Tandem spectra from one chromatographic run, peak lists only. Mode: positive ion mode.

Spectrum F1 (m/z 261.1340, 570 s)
ion 261.1335: 100
ion 164.1103: 10
ion 231.0292: 8
ion 179.1071: 8
ion 93.0701: 7
ion 199.0618: 7
ion 215.1176: 6
ion 205.0447: 6
ion 245.1373: 5

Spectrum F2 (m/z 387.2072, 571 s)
ion 387.2021: 100
ion 385.2546: 29
ion 341.1897: 16
ion 283.1420: 8
ion 95.0870: 8
ion 133.0852: 7
ion 138.0485: 6
ion 149.1341: 6
ion 351.1997: 5
ion 134.0854: 5

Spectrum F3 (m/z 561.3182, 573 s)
ion 561.3205: 100
ion 559.3870: 99
ion 282.2776: 26
ion 310.3080: 19
ion 558.4720: 12
ion 515.3267: 12
ion 559.5087: 9
ion 264.2678: 9
ion 145.0846: 7
ion 300.2830: 7

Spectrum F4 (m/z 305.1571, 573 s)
ion 305.1546: 100
ion 303.1541: 12
ion 139.0747: 7
ion 167.0886: 7

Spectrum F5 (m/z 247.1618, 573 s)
ion 124.0857: 100
ion 125.0897: 13
ion 148.0830: 7
ion 80.9478: 4
ion 189.1154: 3

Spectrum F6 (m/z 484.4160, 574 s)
ion 481.5177: 100
ion 482.5203: 28
ion 484.4130: 16
ion 218.1145: 4

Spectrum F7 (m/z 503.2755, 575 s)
ion 503.2802: 100
ion 501.3825: 25
ion 501.5252: 18
ion 457.2725: 15
ion 256.7829: 12
ion 208.1721: 10
ion 487.5030: 10
ion 501.3480: 9
ion 165.0916: 8
ion 247.1680: 8

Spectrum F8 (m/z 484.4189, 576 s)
ion 481.5180: 100
ion 484.4164: 41
ion 482.5205: 38
ion 218.1155: 5
ion 219.1223: 4
ion 228.2252: 4
ion 88.0783: 3
ion 257.2688: 3

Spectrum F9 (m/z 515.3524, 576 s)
ion 515.3553: 100
ion 513.3354: 11
ion 309.8086: 11
ion 185.1324: 10
ion 513.3698: 10
ion 513.4976: 10
ion 124.0802: 9
ion 513.4299: 9
ion 346.2856: 8
ion 412.2792: 7

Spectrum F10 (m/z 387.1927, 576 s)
ion 387.1950: 100
ion 385.2564: 44
ion 341.1877: 12
ion 253.7975: 12
ion 385.2190: 11
ion 167.1375: 9
ion 255.2516: 8
ion 385.3044: 8
ion 127.0399: 7
ion 87.0422: 7

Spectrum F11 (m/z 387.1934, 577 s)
ion 387.1979: 100
ion 385.2611: 24
ion 341.1910: 10
ion 148.0857: 6
ion 304.3040: 6
ion 341.1439: 4
ion 185.8906: 4
ion 385.2102: 4
ion 333.2411: 4
ion 285.9011: 4

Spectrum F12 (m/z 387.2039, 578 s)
ion 387.2001: 100
ion 385.2530: 29
ion 385.2961: 19
ion 149.1363: 11
ion 341.1932: 11
ion 290.1930: 9
ion 133.0823: 7
ion 163.1216: 7
ion 283.1512: 6
ion 90.9773: 6

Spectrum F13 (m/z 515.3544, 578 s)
ion 515.3540: 100
ion 513.5098: 22
ion 308.8389: 12
ion 100.0849: 9
ion 231.0185: 9
ion 85.0637: 8
ion 471.4826: 8
ion 219.0034: 7
ion 346.1663: 7
ion 242.2446: 7

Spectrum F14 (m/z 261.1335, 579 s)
ion 176.0535: 100
ion 215.0889: 92
ion 118.0761: 82
ion 175.0612: 79
ion 214.0497: 71
ion 259.2813: 63
ion 91.9813: 55

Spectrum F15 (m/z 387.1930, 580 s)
ion 387.1988: 100
ion 385.2549: 36
ion 341.1963: 9
ion 385.2901: 8
ion 385.3238: 7
ion 190.9107: 7
ion 300.1499: 6
ion 237.0695: 6
ion 198.0662: 5
ion 343.2037: 5

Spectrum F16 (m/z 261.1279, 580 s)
ion 261.1297: 100
ion 203.1275: 9
ion 161.0534: 8
ion 251.9104: 5

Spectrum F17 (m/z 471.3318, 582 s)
ion 471.3264: 100
ion 468.5414: 10
ion 468.2615: 7
ion 97.1009: 6
ion 468.4403: 6
ion 469.4281: 5
ion 319.3103: 5
ion 385.0760: 4
ion 458.4583: 4
ion 358.0532: 4

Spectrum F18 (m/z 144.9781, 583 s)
ion 121.9661: 100
ion 131.9618: 15
ion 103.9598: 4
ion 123.9632: 4

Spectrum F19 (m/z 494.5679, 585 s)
ion 494.5637: 100
ion 492.5153: 5
ion 175.1503: 3
ion 285.1775: 2
ion 423.2522: 2
ion 309.9796: 2
ion 412.9954: 2
ion 249.1163: 2
ion 489.8093: 2
ion 195.1802: 2

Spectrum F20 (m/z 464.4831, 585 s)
ion 464.4828: 100
ion 446.4841: 15
ion 421.3472: 13
ion 242.2510: 10
ion 126.1305: 9
ion 407.2135: 9
ion 89.0611: 8
ion 187.1204: 8
ion 322.7432: 8
ion 172.1058: 8

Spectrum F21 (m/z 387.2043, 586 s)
ion 387.1997: 100
ion 385.2560: 31
ion 371.2325: 8
ion 128.9573: 5
ion 329.1959: 5
ion 253.1703: 5
ion 177.1163: 5
ion 341.1991: 5
ion 283.1715: 4
ion 80.9488: 4

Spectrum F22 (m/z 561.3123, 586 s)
ion 559.3754: 100
ion 559.5229: 23
ion 282.2775: 21
ion 175.1307: 16
ion 459.3203: 14
ion 467.0819: 13
ion 181.1198: 11
ion 264.2641: 10
ion 446.2928: 10
ion 168.0767: 10

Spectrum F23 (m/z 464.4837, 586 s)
ion 464.4816: 100
ion 239.1523: 12
ion 89.0616: 11
ion 197.1519: 9
ion 174.1066: 7
ion 421.3522: 7
ion 98.9842: 6
ion 461.4248: 6
ion 446.4925: 5
ion 170.1873: 5

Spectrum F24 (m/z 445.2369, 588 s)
ion 445.2397: 100
ion 443.3315: 24
ion 399.2344: 15
ion 443.2978: 15
ion 384.8816: 8
ion 250.9014: 7
ion 400.2178: 7
ion 241.2402: 6
ion 166.0842: 5
ion 427.2408: 5

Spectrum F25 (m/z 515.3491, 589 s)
ion 515.3513: 100
ion 256.2634: 10
ion 471.2977: 9
ion 512.4965: 8
ion 278.2506: 8
ion 291.1384: 8
ion 513.3293: 8
ion 513.3710: 7
ion 142.0282: 7
ion 453.3178: 7

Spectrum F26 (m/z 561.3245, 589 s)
ion 561.3190: 100
ion 559.3796: 95
ion 559.5161: 25
ion 282.2790: 21
ion 264.2823: 13
ion 279.2357: 10
ion 195.1317: 9
ion 310.3084: 9
ion 161.0656: 8
ion 515.3248: 8

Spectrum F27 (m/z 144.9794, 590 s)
ion 121.9663: 100
ion 144.9823: 26
ion 131.9613: 12
ion 116.9683: 5

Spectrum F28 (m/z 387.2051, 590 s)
ion 385.2556: 100
ion 341.1978: 48
ion 342.1957: 31
ion 385.2901: 26
ion 225.0365: 22
ion 156.1396: 21
ion 368.2607: 15
ion 256.1310: 15
ion 339.3396: 12
ion 259.0659: 10

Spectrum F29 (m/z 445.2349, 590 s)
ion 445.2406: 100
ion 443.3299: 21
ion 443.2882: 18
ion 341.1894: 10
ion 361.0428: 6
ion 198.2139: 5
ion 397.2574: 5
ion 443.1861: 5
ion 184.8896: 5
ion 173.1259: 4

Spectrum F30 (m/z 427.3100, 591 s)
ion 90.9773: 100
ion 239.1303: 85
ion 335.0828: 80
ion 133.0827: 77
ion 149.0947: 77
ion 154.0934: 62
ion 396.3719: 59
ion 387.9775: 56
ion 425.2077: 56
ion 425.2875: 56

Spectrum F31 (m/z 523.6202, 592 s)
ion 521.2889: 100
ion 465.2427: 86
ion 520.4835: 74
ion 203.1799: 70
ion 225.0474: 67
ion 407.1634: 60
ion 521.3483: 56
ion 450.4613: 54
ion 359.3597: 53
ion 366.3144: 53

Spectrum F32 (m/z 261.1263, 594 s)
ion 114.0844: 100
ion 90.9772: 78
ion 175.0535: 73
ion 158.0601: 71
ion 258.8769: 46
ion 177.0838: 39
ion 222.7695: 39

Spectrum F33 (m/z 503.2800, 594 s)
ion 503.2846: 100
ion 501.3524: 24
ion 457.2807: 17
ion 263.2164: 16
ion 500.4445: 14
ion 501.5009: 12
ion 401.2426: 12
ion 326.3023: 10
ion 249.1583: 10
ion 487.5030: 9

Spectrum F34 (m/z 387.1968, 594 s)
ion 387.1976: 100
ion 341.1905: 26
ion 385.2527: 26
ion 385.2925: 12
ion 351.3296: 10
ion 309.1206: 8
ion 371.2101: 7
ion 80.9470: 5
ion 343.1977: 5

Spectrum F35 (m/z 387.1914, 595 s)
ion 385.2528: 100
ion 221.1364: 21
ion 103.0741: 21
ion 261.1235: 21
ion 341.2133: 18
ion 324.2857: 18
ion 341.1918: 18
ion 371.2183: 16
ion 151.1111: 16
ion 177.1151: 16

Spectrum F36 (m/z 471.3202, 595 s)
ion 427.2656: 100
ion 469.5129: 67
ion 469.3218: 65
ion 336.9835: 61
ion 410.1661: 61
ion 363.1810: 59
ion 469.2839: 57
ion 469.5726: 53
ion 423.3311: 49
ion 158.8297: 47

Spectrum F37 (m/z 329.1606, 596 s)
ion 329.1558: 100
ion 90.9778: 10
ion 165.1154: 7
ion 225.1125: 7
ion 327.3808: 7
ion 283.1550: 7
ion 279.9074: 6
ion 226.1156: 6
ion 291.1940: 5
ion 327.2297: 5

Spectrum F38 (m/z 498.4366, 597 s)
ion 495.5714: 100
ion 496.5749: 54
ion 498.4312: 41
ion 495.2103: 8
ion 495.3024: 8
ion 117.0878: 7
ion 495.5050: 7
ion 87.0466: 6
ion 232.1338: 6
ion 268.8163: 6

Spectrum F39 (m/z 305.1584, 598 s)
ion 305.1574: 100
ion 222.8580: 9
ion 113.0571: 9
ion 167.0121: 8
ion 303.1400: 8
ion 303.1013: 7
ion 185.0073: 6

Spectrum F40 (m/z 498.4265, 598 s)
ion 495.5722: 100
ion 498.4285: 90
ion 496.5778: 44
ion 232.1337: 34
ion 495.4828: 13
ion 493.0925: 11
ion 265.2775: 9
ion 495.1502: 9
ion 495.2542: 9
ion 370.2807: 8

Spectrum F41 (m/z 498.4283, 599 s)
ion 495.5709: 100
ion 498.4348: 94
ion 232.1345: 34
ion 496.5680: 30
ion 87.0444: 19
ion 457.3304: 11
ion 321.1620: 11
ion 203.1335: 9
ion 438.2150: 9
ion 133.1000: 8

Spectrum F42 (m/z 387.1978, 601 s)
ion 387.2011: 100
ion 385.2541: 48
ion 341.1931: 15
ion 139.9771: 9
ion 122.1047: 7
ion 371.2268: 6
ion 371.1757: 4

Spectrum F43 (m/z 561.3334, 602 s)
ion 559.3813: 100
ion 559.5170: 46
ion 515.3125: 14
ion 159.1214: 8
ion 558.4708: 6
ion 559.6010: 6
ion 158.9629: 6
ion 257.0035: 6
ion 558.8558: 6
ion 136.0376: 6

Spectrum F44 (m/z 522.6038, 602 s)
ion 522.5971: 100
ion 519.5184: 8
ion 480.3201: 6
ion 270.3183: 5
ion 519.3973: 5
ion 520.4883: 5
ion 450.4707: 5
ion 300.0613: 5
ion 417.4255: 5
ion 444.1686: 5

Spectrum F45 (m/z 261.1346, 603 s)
ion 261.1311: 100
ion 148.1106: 10
ion 242.1320: 8
ion 176.0649: 6
ion 180.8175: 5
ion 143.0850: 4
ion 163.0593: 4
ion 193.9058: 4
ion 233.9028: 4

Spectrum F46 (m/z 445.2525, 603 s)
ion 443.3002: 100
ion 155.0271: 11
ion 216.9246: 11
ion 253.1551: 11
ion 342.1981: 9
ion 227.0211: 9
ion 317.1662: 8
ion 443.4332: 8
ion 183.0620: 7
ion 277.1378: 7

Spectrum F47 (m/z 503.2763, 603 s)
ion 503.2769: 100
ion 501.3481: 16
ion 501.5197: 11
ion 457.2660: 10
ion 487.4877: 7
ion 165.0874: 5
ion 241.1087: 5
ion 204.1291: 5
ion 324.3286: 4
ion 306.2946: 4

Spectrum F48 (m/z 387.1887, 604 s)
ion 341.1949: 100
ion 385.2601: 73
ion 385.2153: 37
ion 105.0664: 23
ion 333.1393: 20
ion 129.9919: 12
ion 385.3174: 11
ion 385.3497: 11

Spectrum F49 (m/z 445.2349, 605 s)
ion 445.2410: 100
ion 443.3366: 24
ion 443.2984: 14
ion 343.1953: 5
ion 399.2336: 5
ion 359.0240: 4
ion 109.1011: 4
ion 207.1047: 3
ion 341.1953: 2
ion 357.1768: 2

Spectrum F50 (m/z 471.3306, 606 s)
ion 471.3271: 100
ion 400.9647: 9
ion 176.1360: 8
ion 469.3097: 8
ion 83.0856: 7
ion 138.9112: 7
ion 468.3542: 7
ion 468.5401: 6
ion 205.0958: 6
ion 425.3252: 5

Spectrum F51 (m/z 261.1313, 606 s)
ion 261.1323: 100
ion 230.8628: 6
ion 184.0835: 6
ion 190.8972: 5
ion 138.0999: 4

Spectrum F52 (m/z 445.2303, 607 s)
ion 443.3351: 100
ion 443.2926: 56
ion 341.1934: 36
ion 443.2419: 31
ion 399.2273: 24
ion 171.0839: 20
ion 271.1194: 19
ion 288.2750: 19
ion 377.2624: 19
ion 208.1738: 19

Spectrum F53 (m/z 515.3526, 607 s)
ion 515.3584: 100
ion 512.5057: 12
ion 473.2678: 12
ion 411.2742: 8
ion 513.3408: 8
ion 471.2733: 7
ion 512.2426: 7
ion 471.8567: 7
ion 283.2618: 6
ion 443.3422: 6

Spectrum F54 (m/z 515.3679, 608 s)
ion 513.3789: 100
ion 512.9047: 94
ion 229.2221: 89
ion 455.9314: 77
ion 290.8524: 74
ion 513.5100: 74
ion 89.0581: 70
ion 513.4178: 68
ion 228.2322: 64
ion 133.0874: 55

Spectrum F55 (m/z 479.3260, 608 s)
ion 479.3236: 100
ion 476.4434: 14
ion 477.2942: 11
ion 266.2805: 11
ion 283.1599: 11
ion 285.3099: 10
ion 305.2800: 10
ion 124.9380: 10
ion 252.0438: 10
ion 465.3892: 9

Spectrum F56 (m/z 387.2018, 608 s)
ion 387.1970: 100
ion 385.2568: 45
ion 341.2119: 14
ion 352.6602: 7
ion 82.9458: 6
ion 285.8135: 5
ion 223.0597: 5
ion 329.1617: 5
ion 371.2214: 4
ion 341.1178: 4

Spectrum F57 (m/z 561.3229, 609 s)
ion 561.3224: 100
ion 559.3799: 96
ion 559.5108: 37
ion 515.3163: 8
ion 124.0915: 8
ion 544.5089: 7
ion 457.2772: 7
ion 330.8430: 6
ion 164.9867: 6
ion 193.1615: 6

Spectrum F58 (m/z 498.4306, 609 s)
ion 495.5696: 100
ion 498.4336: 66
ion 496.5716: 36
ion 232.1358: 31
ion 233.1368: 14
ion 395.4532: 11
ion 496.4682: 11
ion 496.2887: 10
ion 107.0867: 10
ion 491.8349: 10

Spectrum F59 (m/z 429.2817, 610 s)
ion 427.3056: 100
ion 429.2813: 55
ion 427.2510: 12
ion 415.2627: 9
ion 231.0956: 8
ion 148.9367: 8
ion 205.0155: 7
ion 165.0926: 6
ion 322.9554: 6

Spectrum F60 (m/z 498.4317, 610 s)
ion 495.5735: 100
ion 498.4326: 60
ion 496.5708: 27
ion 436.2758: 8
ion 232.1310: 8
ion 260.1325: 7
ion 454.3205: 5
ion 87.0433: 5
ion 175.1459: 5
ion 203.1240: 5

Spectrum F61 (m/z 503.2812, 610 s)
ion 503.2825: 100
ion 457.2799: 15
ion 501.2935: 10
ion 501.5322: 9
ion 385.4062: 9
ion 226.1230: 8
ion 336.9693: 7
ion 165.0778: 7
ion 483.3586: 7
ion 458.2653: 6

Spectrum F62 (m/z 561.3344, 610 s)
ion 559.3784: 100
ion 559.5175: 22
ion 515.3105: 21
ion 457.2791: 11
ion 516.3178: 11
ion 282.2785: 10
ion 479.3245: 9
ion 310.3075: 9
ion 517.3214: 8
ion 264.2681: 8

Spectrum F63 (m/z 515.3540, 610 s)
ion 515.3508: 100
ion 512.3804: 11
ion 465.7166: 7
ion 282.2802: 6
ion 469.3148: 5
ion 399.8131: 5
ion 470.2716: 5
ion 472.3955: 5
ion 479.3213: 4
ion 205.1887: 4

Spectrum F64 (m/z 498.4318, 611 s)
ion 495.5680: 100
ion 498.4284: 60
ion 496.5750: 28
ion 87.0447: 28
ion 232.1322: 22
ion 233.1389: 17
ion 148.0708: 7
ion 496.2935: 7
ion 462.6684: 7
ion 457.2760: 6

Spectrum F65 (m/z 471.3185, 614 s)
ion 469.3261: 100
ion 147.1127: 57
ion 305.2168: 50
ion 202.1467: 47
ion 349.2274: 43
ion 468.5473: 43
ion 443.3510: 41
ion 450.8209: 34

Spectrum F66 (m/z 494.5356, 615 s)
ion 492.4766: 100
ion 98.9809: 45
ion 473.2013: 37
ion 119.0872: 30
ion 232.1425: 29
ion 487.9943: 26
ion 258.8668: 25
ion 412.9942: 25
ion 280.2990: 24
ion 261.1331: 24

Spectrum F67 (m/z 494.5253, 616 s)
ion 492.4833: 100
ion 309.8143: 89
ion 98.9868: 86
ion 491.4944: 62
ion 407.2383: 61
ion 492.5461: 61
ion 492.8124: 51
ion 435.3776: 45
ion 381.8029: 44
ion 437.0318: 44

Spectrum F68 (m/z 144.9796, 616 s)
ion 121.9658: 100
ion 144.9808: 21
ion 131.9618: 15
ion 122.9702: 8
ion 119.9734: 3

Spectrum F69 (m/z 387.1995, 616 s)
ion 387.1994: 100
ion 385.2227: 16
ion 338.3508: 7
ion 384.2404: 7
ion 295.1911: 6
ion 115.9625: 5

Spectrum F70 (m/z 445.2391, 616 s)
ion 445.2402: 100
ion 443.3340: 14
ion 399.2369: 13
ion 443.2838: 9
ion 226.1092: 7
ion 399.2867: 6
ion 430.1041: 6
ion 223.0629: 5
ion 115.0754: 5
ion 326.1404: 5

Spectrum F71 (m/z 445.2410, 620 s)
ion 445.2376: 100
ion 443.3312: 35
ion 399.2298: 10
ion 443.2596: 9
ion 344.7350: 9
ion 353.7155: 8
ion 442.3537: 8
ion 260.0882: 8
ion 90.9761: 8
ion 334.9468: 7

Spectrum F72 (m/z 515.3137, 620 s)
ion 515.3212: 100
ion 133.0922: 25
ion 217.1197: 24
ion 448.3163: 22
ion 513.3751: 22
ion 469.3158: 19
ion 91.0270: 18
ion 449.2021: 15
ion 501.5225: 13
ion 510.3880: 12

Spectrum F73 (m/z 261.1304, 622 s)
ion 261.1295: 100
ion 220.8758: 11
ion 80.9464: 10
ion 189.0912: 9
ion 256.8884: 7

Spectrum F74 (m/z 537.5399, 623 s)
ion 282.2779: 100
ion 537.5328: 70
ion 283.2834: 32
ion 299.2997: 32
ion 281.2894: 20
ion 226.2460: 17
ion 282.2216: 14
ion 535.3221: 14
ion 489.8059: 13
ion 444.3777: 13

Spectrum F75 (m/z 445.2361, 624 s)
ion 445.2400: 100
ion 443.3029: 30
ion 231.0920: 8
ion 399.2424: 6
ion 442.3730: 6
ion 384.0520: 6
ion 117.0893: 6
ion 312.1046: 5
ion 274.1114: 4
ion 172.9747: 4

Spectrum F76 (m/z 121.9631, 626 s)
ion 121.9666: 100
ion 122.0920: 19
ion 120.9673: 5

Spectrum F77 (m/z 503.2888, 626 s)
ion 503.2843: 100
ion 501.5208: 11
ion 399.2349: 9
ion 501.4833: 9
ion 501.1539: 7
ion 457.2848: 6
ion 205.1756: 6
ion 485.4764: 6
ion 501.3467: 6
ion 467.1875: 5

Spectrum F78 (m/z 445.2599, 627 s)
ion 443.2950: 100
ion 399.2500: 26
ion 80.9450: 14
ion 303.0765: 11
ion 90.9766: 10
ion 400.2314: 10
ion 443.2267: 10
ion 99.0803: 10
ion 261.0589: 10
ion 380.1815: 9

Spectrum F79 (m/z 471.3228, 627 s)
ion 177.1103: 100
ion 388.9734: 89
ion 205.1612: 86
ion 235.2150: 86
ion 469.3226: 83
ion 425.9834: 72
ion 203.1230: 67
ion 443.2939: 67
ion 451.3624: 67
ion 304.9798: 64

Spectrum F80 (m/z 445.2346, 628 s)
ion 445.2385: 100
ion 443.3333: 20
ion 443.2982: 14
ion 400.2358: 13
ion 399.2383: 13
ion 341.1978: 9
ion 417.2402: 7
ion 353.1900: 6
ion 289.2758: 6
ion 318.9928: 6

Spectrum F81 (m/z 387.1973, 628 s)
ion 387.1987: 100
ion 385.2504: 12
ion 341.1914: 11
ion 385.2854: 9
ion 216.9270: 7
ion 225.1065: 6
ion 82.9426: 6
ion 371.2248: 6
ion 223.0627: 5
ion 251.1175: 5

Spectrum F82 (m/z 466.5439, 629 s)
ion 464.4795: 100
ion 239.1477: 65
ion 311.1693: 47
ion 407.2404: 36
ion 133.0808: 30
ion 163.0537: 27
ion 463.3377: 26
ion 463.3011: 23
ion 242.2879: 21
ion 447.0114: 20

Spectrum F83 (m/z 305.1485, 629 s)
ion 260.2321: 100
ion 238.9525: 92
ion 303.1506: 79
ion 227.0028: 71

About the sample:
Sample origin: Homo sapiens
Instrument: maXis
Study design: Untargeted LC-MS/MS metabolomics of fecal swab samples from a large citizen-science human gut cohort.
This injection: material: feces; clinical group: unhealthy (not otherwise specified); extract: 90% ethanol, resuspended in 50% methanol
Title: AmericanGut3K dataset
Repository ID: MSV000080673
